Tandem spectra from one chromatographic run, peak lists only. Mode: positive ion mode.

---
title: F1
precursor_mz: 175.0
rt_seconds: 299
mz: [46.7, 58.6, 70.5, 77.6, 77.8, 90.2, 105.0, 105.4, 116.9, 118.9, 125.0, 125.0, 127.0, 131.0, 134.0, 134.9, 141.0, 141.0, 145.9, 153.0, 154.2, 155.7, 157.0, 175.0]
ab: [47, 26, 26, 48, 52, 33, 33, 34, 37, 34, 59, 49, 55, 47, 65, 53, 34, 54, 40, 45, 27, 18, 100, 61]

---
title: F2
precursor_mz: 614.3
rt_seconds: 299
mz: [62.0, 68.4, 83.8, 104.0, 150.1, 151.0, 157.1, 159.1, 190.9, 196.2, 206.1, 237.1, 254.2, 265.1, 273.2, 299.2, 300.1, 300.2, 332.1, 332.9, 388.2, 393.1, 396.2, 405.3, 414.2, 418.9, 425.7, 428.3, 431.2, 432.2, 433.2, 449.3, 468.9, 499.3, 517.3, 597.3]
ab: [42, 42, 32, 43, 55, 32, 33, 30, 50, 45, 32, 97, 33, 37, 42, 36, 34, 34, 32, 34, 48, 36, 47, 31, 39, 31, 40, 33, 100, 79, 36, 67, 42, 39, 42, 35]

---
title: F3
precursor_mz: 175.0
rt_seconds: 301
mz: [62.8, 67.1, 95.6, 107.0, 120.1, 120.9, 120.9, 122.9, 125.0, 125.4, 134.1, 134.5, 139.0, 140.9, 141.1, 143.0, 157.0, 158.0, 159.0, 171.0, 175.0]
ab: [53, 34, 12, 54, 32, 35, 80, 41, 47, 28, 52, 56, 100, 10, 30, 47, 90, 42, 32, 34, 88]

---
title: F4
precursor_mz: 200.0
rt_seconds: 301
mz: [49.3, 57.5, 67.5, 69.1, 69.2, 85.3, 88.9, 89.1, 96.9, 100.6, 102.3, 104.1, 117.0, 121.0, 123.0, 123.1, 124.0, 139.0, 139.3, 140.0, 141.0, 142.0, 143.0, 143.0, 143.2, 157.0, 159.0, 159.3, 162.9, 169.0, 175.0, 176.0, 176.0, 177.0, 177.2, 179.4]
ab: [26, 21, 16, 8, 18, 17, 26, 17, 24, 24, 21, 21, 54, 56, 69, 9, 8, 58, 8, 32, 65, 21, 24, 33, 13, 34, 39, 14, 18, 25, 100, 23, 31, 59, 20, 11]

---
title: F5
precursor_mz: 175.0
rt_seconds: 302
mz: [65.5, 82.7, 89.0, 98.0, 107.0, 111.0, 116.0, 121.0, 121.5, 123.0, 125.0, 125.0, 125.5, 134.0, 135.0, 135.9, 139.0, 139.9, 141.0, 144.0, 148.1, 150.0, 151.0, 152.9, 155.0, 156.0, 156.6, 157.0, 159.0, 159.1, 170.5, 170.9, 175.0, 175.0]
ab: [27, 30, 49, 35, 37, 31, 29, 60, 43, 14, 47, 36, 45, 53, 38, 42, 83, 29, 30, 57, 33, 17, 25, 31, 55, 48, 25, 71, 67, 32, 38, 39, 100, 42]

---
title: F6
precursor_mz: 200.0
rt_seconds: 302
mz: [45.3, 50.6, 67.7, 68.0, 83.1, 99.4, 102.6, 103.7, 105.3, 121.0, 123.0, 129.0, 133.0, 139.0, 139.0, 139.0, 140.0, 140.9, 141.0, 144.1, 150.4, 151.0, 157.0, 158.0, 159.0, 168.9, 169.0, 174.5, 175.0, 176.0, 177.0, 177.3, 177.8, 178.0, 179.0, 194.9]
ab: [22, 34, 20, 21, 17, 21, 24, 15, 24, 59, 23, 19, 26, 100, 36, 29, 22, 19, 23, 21, 30, 22, 26, 26, 54, 20, 16, 34, 64, 29, 65, 19, 21, 18, 17, 21]

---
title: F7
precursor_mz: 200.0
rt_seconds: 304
mz: [51.1, 62.4, 63.3, 65.6, 90.7, 97.7, 107.0, 108.0, 114.0, 116.9, 120.9, 122.9, 123.0, 139.0, 139.0, 140.0, 141.0, 142.0, 142.2, 149.0, 150.4, 151.0, 157.0, 157.0, 158.3, 159.0, 168.9, 175.0, 177.0, 177.0, 178.0, 179.0, 186.9, 193.0, 193.0, 194.9]
ab: [39, 45, 30, 29, 47, 31, 36, 49, 41, 51, 37, 36, 47, 66, 28, 48, 98, 28, 34, 28, 42, 71, 100, 72, 37, 32, 31, 65, 33, 49, 29, 42, 34, 35, 40, 47]

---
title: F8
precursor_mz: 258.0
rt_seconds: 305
mz: [48.0, 58.2, 121.0, 125.0, 140.9, 161.0, 162.9, 177.0, 194.9, 196.9, 198.9, 198.9, 200.9, 201.5, 201.9, 202.9, 208.6, 211.9, 216.9, 217.9, 218.9, 234.9, 235.0, 236.9, 240.0, 254.0, 257.9]
ab: [37, 35, 40, 51, 51, 35, 49, 30, 53, 31, 100, 30, 28, 26, 33, 42, 25, 36, 67, 38, 40, 30, 99, 85, 36, 44, 30]

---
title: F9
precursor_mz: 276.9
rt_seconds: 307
mz: [52.6, 56.4, 64.9, 80.6, 124.7, 130.9, 132.9, 134.9, 146.9, 153.0, 154.9, 167.9, 178.7, 178.9, 194.9, 195.9, 198.9, 199.4, 200.9, 201.5, 211.0, 212.9, 214.0, 216.9, 235.0, 235.5, 236.0, 238.0, 252.9, 253.0, 254.1, 268.8]
ab: [26, 10, 15, 14, 22, 23, 20, 47, 24, 19, 18, 18, 23, 32, 15, 18, 30, 9, 28, 12, 22, 31, 32, 25, 100, 6, 19, 21, 30, 20, 6, 26]

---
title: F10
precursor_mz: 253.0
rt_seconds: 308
mz: [45.4, 60.2, 97.0, 106.0, 111.0, 112.9, 127.0, 136.5, 138.1, 139.8, 140.9, 155.0, 159.1, 180.9, 181.9, 190.9, 191.0, 198.9, 199.9, 200.9, 206.7, 213.0, 216.9, 217.0, 217.9, 218.9, 222.9, 224.4, 225.1, 225.9, 235.0, 236.0, 236.9, 250.9, 253.0, 253.2]
ab: [21, 20, 12, 24, 22, 14, 14, 20, 17, 19, 14, 24, 20, 17, 12, 22, 24, 100, 14, 35, 17, 24, 34, 13, 24, 37, 19, 20, 20, 16, 55, 20, 29, 14, 17, 15]

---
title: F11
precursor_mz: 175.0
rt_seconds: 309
mz: [59.9, 72.5, 89.5, 91.8, 98.0, 99.6, 101.0, 116.5, 116.9, 121.0, 122.9, 125.7, 126.0, 134.0, 134.9, 135.0, 136.0, 136.9, 138.9, 139.0, 140.0, 141.0, 142.0, 143.0, 144.7, 147.0, 156.8, 157.0, 157.0, 157.6, 159.0, 159.0, 165.0, 167.0, 173.0, 175.0]
ab: [22, 20, 36, 33, 17, 6, 21, 27, 26, 27, 18, 18, 33, 100, 29, 36, 34, 28, 93, 27, 26, 34, 28, 25, 26, 18, 22, 23, 23, 6, 25, 6, 31, 19, 32, 89]

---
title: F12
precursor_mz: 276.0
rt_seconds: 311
mz: [77.9, 88.8, 113.0, 130.1, 130.9, 131.0, 134.9, 160.9, 162.9, 168.9, 171.0, 176.9, 180.9, 190.8, 194.9, 195.9, 198.9, 200.9, 205.1, 206.2, 208.9, 210.9, 216.9, 218.9, 219.9, 230.9, 231.4, 234.7, 234.8, 234.9, 237.0, 239.9, 248.9, 251.0, 253.0, 270.4]
ab: [34, 26, 40, 20, 34, 25, 24, 29, 22, 28, 27, 43, 24, 26, 24, 32, 95, 37, 27, 25, 31, 32, 55, 33, 20, 30, 31, 19, 29, 100, 27, 34, 20, 26, 47, 30]

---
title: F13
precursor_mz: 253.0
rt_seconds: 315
mz: [80.1, 98.4, 107.0, 127.8, 144.2, 158.9, 164.9, 165.2, 165.9, 172.1, 175.8, 177.1, 180.9, 183.9, 185.9, 186.3, 198.9, 199.9, 200.9, 203.9, 207.4, 211.0, 212.1, 213.4, 216.9, 218.9, 230.9, 233.1, 234.9, 234.9, 235.0, 235.1, 235.9, 237.0, 237.4, 253.0]
ab: [40, 18, 32, 33, 37, 32, 37, 37, 36, 39, 33, 46, 30, 39, 35, 31, 50, 33, 32, 27, 38, 24, 26, 20, 48, 33, 78, 22, 65, 100, 29, 17, 28, 37, 18, 63]

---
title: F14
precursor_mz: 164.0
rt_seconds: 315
mz: [98.0, 116.9, 117.1, 126.5, 132.8, 133.1, 134.0, 134.1, 134.9, 141.1, 153.0, 156.9, 157.0]
ab: [47, 43, 10, 61, 5, 45, 93, 28, 100, 55, 34, 19, 38]

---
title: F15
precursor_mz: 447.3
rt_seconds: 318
mz: [106.9, 135.1, 183.1, 183.5, 188.1, 188.2, 194.9, 198.4, 244.0, 277.2, 280.9, 281.2, 286.1, 299.1, 300.9, 304.8, 321.0, 324.4, 328.8, 332.9, 335.5, 352.4, 357.8, 377.2, 389.2, 392.8, 396.9, 397.2, 411.8, 414.9, 417.4, 447.2, 447.3, 447.4]
ab: [20, 24, 23, 4, 10, 8, 22, 17, 18, 24, 15, 21, 14, 20, 16, 22, 25, 24, 25, 30, 17, 21, 15, 14, 24, 32, 11, 18, 17, 22, 20, 7, 100, 25]

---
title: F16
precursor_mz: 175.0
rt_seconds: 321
mz: [72.0, 73.3, 93.9, 111.3, 116.9, 117.9, 121.0, 125.0, 126.0, 134.9, 139.0, 141.0, 150.6, 152.7, 152.9, 157.0, 157.0, 157.0, 163.0, 164.1, 175.0]
ab: [26, 28, 35, 22, 34, 32, 34, 41, 43, 27, 43, 41, 36, 33, 28, 100, 16, 32, 47, 11, 65]

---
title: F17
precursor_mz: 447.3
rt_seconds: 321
mz: [156.1, 158.1, 196.1, 223.0, 230.6, 235.9, 237.4, 241.6, 283.0, 285.2, 297.1, 300.8, 316.2, 326.8, 329.9, 352.9, 365.1, 369.6, 397.3, 447.3]
ab: [5, 30, 19, 28, 23, 26, 23, 25, 23, 24, 13, 26, 30, 39, 25, 27, 15, 25, 22, 100]

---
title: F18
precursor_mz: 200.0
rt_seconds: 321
mz: [53.7, 59.3, 61.7, 74.1, 75.0, 115.5, 121.0, 123.0, 125.9, 128.1, 129.5, 134.9, 138.1, 138.9, 139.9, 140.0, 141.0, 145.5, 147.1, 155.0, 157.0, 157.9, 158.0, 159.0, 159.0, 159.3, 159.8, 167.0, 170.9, 173.0, 175.0, 175.0, 177.0, 191.9, 194.9, 195.0]
ab: [24, 32, 30, 32, 39, 27, 29, 57, 29, 25, 26, 24, 40, 100, 27, 22, 26, 43, 30, 26, 74, 11, 27, 92, 21, 22, 17, 25, 22, 34, 67, 34, 55, 40, 31, 28]

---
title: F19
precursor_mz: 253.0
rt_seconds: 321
mz: [68.8, 116.9, 121.0, 121.0, 124.4, 125.9, 139.0, 146.9, 147.1, 149.3, 154.0, 157.0, 158.9, 161.5, 165.9, 175.0, 178.9, 180.9, 182.6, 182.9, 188.1, 197.4, 198.9, 199.9, 208.9, 216.9, 217.9, 218.9, 225.2, 235.0, 235.0, 235.8, 236.0, 237.0, 238.9, 252.9]
ab: [14, 27, 41, 19, 22, 22, 23, 26, 17, 25, 19, 20, 32, 7, 22, 17, 23, 24, 17, 17, 27, 8, 100, 20, 25, 18, 27, 15, 26, 59, 21, 10, 16, 25, 18, 25]

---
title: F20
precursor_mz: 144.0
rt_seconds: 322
mz: [81.3, 101.4, 115.2, 116.0, 125.0, 132.0, 134.0, 134.0]
ab: [98, 17, 52, 88, 90, 43, 67, 100]

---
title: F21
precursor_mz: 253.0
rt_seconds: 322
mz: [46.9, 110.7, 124.7, 133.9, 139.1, 168.5, 168.9, 169.9, 180.9, 180.9, 185.5, 185.9, 190.9, 191.9, 193.0, 194.9, 198.9, 199.0, 200.1, 200.9, 201.5, 208.9, 210.9, 211.0, 212.9, 216.9, 217.9, 224.0, 224.8, 229.0, 235.0, 239.4, 239.9, 252.9, 253.0, 253.0]
ab: [29, 18, 32, 21, 14, 19, 19, 21, 16, 27, 14, 28, 30, 24, 20, 37, 27, 24, 19, 33, 28, 28, 18, 25, 21, 39, 33, 15, 16, 32, 100, 26, 29, 22, 23, 30]

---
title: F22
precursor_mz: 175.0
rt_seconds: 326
mz: [98.5, 111.0, 117.0, 122.9, 125.0, 131.5, 133.8, 135.6, 139.0, 157.0, 158.0, 159.0, 159.0, 159.2, 165.9, 173.0, 175.0]
ab: [8, 40, 36, 36, 38, 40, 34, 14, 35, 38, 29, 28, 21, 8, 4, 40, 100]

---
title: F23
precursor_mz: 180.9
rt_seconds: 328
mz: [100.3, 104.0, 120.9, 127.0, 134.9, 136.9, 153.0, 171.0, 175.0]
ab: [32, 40, 35, 37, 100, 31, 33, 29, 57]

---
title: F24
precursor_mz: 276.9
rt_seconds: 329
mz: [48.2, 51.9, 91.3, 108.7, 116.9, 134.9, 167.9, 168.9, 182.9, 191.5, 198.9, 200.9, 201.7, 203.9, 208.9, 212.9, 215.0, 216.9, 217.0, 219.0, 220.1, 221.8, 234.9, 235.0, 236.0, 236.9, 253.0, 255.0, 255.4, 273.7, 277.2]
ab: [24, 31, 29, 31, 40, 100, 33, 26, 33, 23, 92, 54, 23, 28, 31, 24, 27, 34, 50, 28, 36, 25, 59, 36, 26, 26, 13, 9, 41, 4, 20]

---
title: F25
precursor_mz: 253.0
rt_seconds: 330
mz: [57.7, 66.8, 116.4, 133.7, 135.1, 139.0, 148.7, 157.0, 158.9, 168.9, 169.0, 171.9, 174.9, 178.9, 179.0, 183.9, 185.1, 186.2, 189.8, 195.9, 196.1, 198.9, 199.9, 202.9, 205.1, 208.9, 213.9, 216.9, 217.9, 218.9, 230.9, 232.9, 234.9, 235.9, 236.0, 236.9]
ab: [19, 25, 32, 34, 26, 20, 18, 26, 29, 33, 20, 25, 24, 25, 22, 17, 30, 29, 21, 18, 35, 100, 29, 24, 27, 34, 18, 78, 28, 19, 28, 24, 51, 53, 32, 24]

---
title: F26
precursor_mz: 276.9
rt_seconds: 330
mz: [88.8, 100.5, 116.9, 134.9, 144.9, 152.9, 158.8, 162.9, 165.5, 180.9, 181.9, 194.9, 198.9, 199.0, 199.9, 204.5, 208.9, 211.0, 212.9, 213.0, 216.9, 217.0, 217.9, 221.9, 231.9, 235.0, 235.9, 237.0, 246.1, 249.1, 250.9, 252.4, 253.0, 255.0, 262.9, 269.9]
ab: [22, 22, 29, 21, 17, 28, 26, 25, 16, 14, 16, 17, 40, 14, 38, 9, 23, 14, 16, 21, 20, 13, 16, 15, 21, 100, 16, 12, 19, 14, 10, 27, 19, 18, 29, 24]

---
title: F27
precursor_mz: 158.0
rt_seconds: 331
mz: [59.9, 89.0, 95.0, 98.0, 104.9, 116.0, 116.0, 116.9, 117.0, 117.0, 120.9, 125.0, 129.1, 130.0, 134.0, 134.0, 134.9, 136.7, 137.0, 138.0, 138.9, 143.0, 143.5, 143.8, 153.0, 158.1]
ab: [31, 65, 35, 63, 41, 66, 14, 12, 55, 37, 35, 100, 51, 38, 56, 62, 47, 24, 15, 33, 38, 62, 57, 38, 57, 41]

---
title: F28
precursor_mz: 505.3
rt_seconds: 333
mz: [49.2, 70.6, 95.0, 171.0, 202.1, 239.1, 251.2, 256.9, 308.9, 341.9, 343.2, 344.4, 347.4, 370.8, 372.3, 384.8, 387.8, 389.0, 396.8, 397.4, 398.9, 400.8, 416.6, 423.8, 427.0, 436.9, 461.8, 475.7, 475.8, 505.3]
ab: [11, 20, 16, 16, 15, 12, 16, 8, 4, 5, 11, 9, 12, 7, 18, 18, 16, 13, 13, 8, 20, 13, 4, 10, 3, 13, 16, 9, 11, 100]

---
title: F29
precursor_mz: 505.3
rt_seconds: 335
mz: [63.1, 111.6, 129.1, 138.0, 153.8, 240.1, 256.2, 290.9, 299.9, 316.1, 322.2, 326.6, 329.1, 329.9, 337.2, 342.9, 362.9, 381.3, 397.2, 399.1, 403.9, 416.2, 416.8, 422.9, 428.8, 445.1, 477.3, 505.3, 505.4]
ab: [14, 12, 17, 18, 12, 5, 12, 19, 15, 13, 18, 15, 3, 16, 14, 20, 20, 12, 9, 13, 11, 15, 17, 3, 14, 4, 10, 100, 16]

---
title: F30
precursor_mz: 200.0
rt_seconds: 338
mz: [54.8, 55.5, 59.6, 64.9, 73.6, 88.4, 93.9, 106.9, 116.9, 119.0, 121.0, 122.9, 134.9, 139.0, 141.0, 143.0, 154.0, 155.6, 157.0, 158.0, 158.8, 159.0, 169.0, 173.0, 174.9, 175.0, 175.0, 176.0, 177.0, 177.8, 178.0, 179.0, 179.0, 189.0, 194.9, 195.0]
ab: [23, 13, 24, 26, 16, 17, 23, 21, 16, 21, 48, 18, 26, 17, 24, 18, 21, 17, 100, 40, 26, 36, 22, 30, 20, 63, 22, 19, 40, 16, 11, 28, 14, 17, 22, 26]

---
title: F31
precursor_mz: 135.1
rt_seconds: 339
mz: [98.0, 106.1, 116.9, 120.2, 121.1, 134.9]
ab: [100, 38, 49, 13, 55, 39]

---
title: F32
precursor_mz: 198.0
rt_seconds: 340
mz: [56.5, 57.2, 66.1, 76.8, 97.5, 104.9, 105.1, 106.7, 115.1, 121.0, 123.0, 139.0, 139.0, 140.0, 141.0, 144.4, 155.0, 157.0, 157.0, 157.0, 157.4, 159.0, 159.9, 165.0, 168.0, 169.0, 171.0, 175.0, 176.0, 176.9, 177.0, 181.9, 183.0, 193.0, 195.0]
ab: [30, 22, 28, 24, 28, 21, 25, 12, 14, 18, 36, 100, 19, 20, 49, 20, 19, 56, 42, 26, 22, 76, 4, 11, 17, 24, 22, 59, 14, 14, 26, 22, 19, 21, 18]

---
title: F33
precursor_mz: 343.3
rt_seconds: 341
mz: [75.0, 78.0, 78.2, 81.2, 85.0, 92.5, 95.1, 97.1, 109.1, 111.1, 128.0, 142.1, 151.2, 171.0, 183.2, 184.2, 195.9, 199.1, 223.0, 227.9, 240.2, 241.2, 241.9, 254.9, 260.9, 272.9, 273.0, 276.9, 282.9, 287.5, 297.9, 303.4, 306.9, 311.9, 320.9, 328.3]
ab: [12, 10, 10, 10, 10, 14, 14, 10, 18, 13, 12, 12, 12, 11, 14, 15, 12, 13, 11, 15, 100, 36, 18, 12, 14, 10, 12, 16, 10, 10, 15, 11, 10, 12, 12, 12]

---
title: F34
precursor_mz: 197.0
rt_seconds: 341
mz: [58.8, 61.3, 63.2, 82.5, 91.1, 103.2, 105.9, 106.5, 121.0, 123.3, 134.9, 136.9, 139.0, 139.0, 140.0, 141.0, 142.1, 148.0, 149.1, 151.0, 157.0, 157.0, 158.0, 159.0, 161.2, 161.9, 174.9, 175.0, 175.0, 176.0, 176.9, 177.0, 178.9, 179.9, 193.0, 195.0]
ab: [15, 15, 20, 19, 14, 21, 21, 16, 21, 20, 24, 15, 39, 15, 14, 21, 23, 21, 14, 16, 100, 14, 21, 21, 19, 25, 15, 28, 15, 22, 22, 35, 23, 11, 13, 14]

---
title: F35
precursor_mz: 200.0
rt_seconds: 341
mz: [50.2, 56.7, 62.4, 65.4, 66.5, 77.8, 89.7, 93.1, 96.9, 114.0, 117.9, 121.0, 121.0, 121.9, 122.9, 138.0, 139.0, 139.0, 140.0, 140.9, 141.0, 151.0, 156.0, 157.0, 157.2, 159.0, 159.2, 159.3, 167.5, 167.8, 175.0, 176.0, 177.0, 178.0, 191.0, 195.0]
ab: [26, 10, 8, 23, 45, 31, 22, 27, 19, 18, 21, 39, 10, 9, 100, 39, 63, 22, 26, 23, 33, 27, 27, 48, 11, 26, 18, 18, 6, 28, 33, 23, 29, 19, 25, 25]

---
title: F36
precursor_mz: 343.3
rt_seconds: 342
mz: [96.1, 109.1, 117.1, 124.0, 124.1, 140.0, 140.9, 145.8, 150.4, 159.1, 159.1, 163.9, 167.0, 168.9, 178.1, 183.2, 201.9, 201.9, 208.1, 212.0, 217.9, 222.1, 235.2, 240.2, 240.2, 240.3, 240.6, 241.2, 243.2, 249.1, 263.9, 267.8, 271.0, 307.4, 309.9, 334.9]
ab: [26, 21, 29, 25, 20, 20, 29, 27, 33, 23, 21, 33, 23, 20, 18, 19, 36, 25, 23, 15, 23, 16, 23, 24, 100, 29, 16, 24, 14, 21, 21, 25, 24, 21, 36, 31]

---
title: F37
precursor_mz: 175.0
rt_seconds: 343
mz: [74.6, 76.5, 91.0, 104.9, 116.6, 117.0, 121.0, 134.0, 136.9, 139.0, 141.0, 154.9, 157.0, 157.0, 157.6, 159.0, 159.1, 174.9, 175.0]
ab: [35, 21, 31, 20, 33, 30, 31, 33, 24, 100, 27, 41, 23, 33, 22, 30, 27, 41, 35]

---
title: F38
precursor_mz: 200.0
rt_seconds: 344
mz: [70.9, 82.1, 120.9, 121.9, 122.9, 127.9, 139.0, 140.4, 141.0, 143.0, 147.7, 157.0, 157.8, 159.0, 171.9, 175.0, 177.0, 184.0, 194.0, 194.9]
ab: [21, 17, 19, 24, 62, 22, 27, 10, 26, 26, 8, 39, 31, 38, 14, 73, 100, 28, 22, 20]

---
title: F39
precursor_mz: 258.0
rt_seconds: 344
mz: [48.1, 107.1, 109.7, 112.9, 125.0, 128.0, 146.1, 147.3, 162.0, 170.9, 172.9, 172.9, 177.0, 180.5, 181.9, 184.4, 185.9, 187.1, 190.4, 194.9, 198.0, 198.9, 199.0, 200.9, 206.0, 212.9, 216.9, 218.0, 218.9, 234.9, 236.9, 237.9, 238.9, 252.9, 253.0, 255.0]
ab: [11, 63, 47, 21, 40, 43, 39, 42, 41, 43, 48, 52, 62, 49, 39, 20, 33, 41, 54, 51, 29, 48, 11, 61, 37, 82, 33, 28, 100, 75, 49, 51, 41, 39, 33, 40]

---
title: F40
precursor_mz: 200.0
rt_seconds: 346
mz: [45.1, 55.2, 74.8, 116.9, 121.0, 122.0, 123.0, 123.2, 139.0, 140.9, 141.0, 142.3, 147.0, 151.0, 152.9, 154.4, 157.0, 158.0, 159.0, 160.0, 161.0, 169.0, 169.2, 174.9, 175.0, 175.1, 176.0, 177.0, 177.1, 191.9, 193.7]
ab: [17, 30, 12, 28, 50, 28, 31, 38, 74, 25, 60, 10, 29, 32, 25, 11, 69, 25, 33, 35, 27, 25, 13, 23, 87, 34, 29, 100, 11, 10, 6]

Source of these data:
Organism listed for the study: Actinomyces
Acquired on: maXis
Dataset: ICBG Stuffs Upload
Accession: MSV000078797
